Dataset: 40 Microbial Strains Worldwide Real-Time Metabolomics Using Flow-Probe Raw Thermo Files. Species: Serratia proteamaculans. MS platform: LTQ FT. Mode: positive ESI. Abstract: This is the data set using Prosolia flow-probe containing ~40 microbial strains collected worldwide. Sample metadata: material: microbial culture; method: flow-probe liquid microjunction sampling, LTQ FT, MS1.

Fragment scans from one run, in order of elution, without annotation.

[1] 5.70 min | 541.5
240.0 92
241.1 10
258.1 10
266.1 52
276.1 18
284.1 18
302.2 12
345.1 21
495.2 10
505.2 10
515.3 12
522.2 14
523.2 100
524.3 21

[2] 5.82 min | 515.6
240.1 100
241.2 4
258.1 9
276.1 30
345.1 9
353.3 9
387.2 6
425.1 7
434.1 21
469.2 11
487.2 10
496.2 6
497.2 79
498.2 12

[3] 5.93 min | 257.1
87.9 16
105.8 100
129.8 33
135.0 4
153.0 12
169.0 25
171.1 9
197.0 5
212.1 7
215.0 9
229.0 16
238.0 17
239.0 9
240.0 34

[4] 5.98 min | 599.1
395.0 31
493.2 42
523.0 65
538.5 13
540.1 10
553.2 19
555.3 10
563.2 18
568.2 58
569.2 53
580.2 100
581.2 68
583.1 12
584.0 11

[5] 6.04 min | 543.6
240.1 89
241.1 30
258.1 10
266.1 17
267.2 19
268.2 75
276.1 24
304.1 17
345.1 12
497.3 16
515.2 15
524.3 81
525.3 100
526.3 19

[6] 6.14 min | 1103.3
581.4 69
607.4 100
802.5 8
831.2 26
832.0 53
1057.6 8
1071.5 6
1072.5 17
1073.5 4
1083.6 39
1084.4 29
1085.4 95

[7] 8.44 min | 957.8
794.2 15
883.2 11
892.4 14
894.2 10
896.4 12
912.2 25
913.3 20
921.2 8
926.2 20
926.8 8
927.6 7
938.2 95
939.3 100
940.5 30
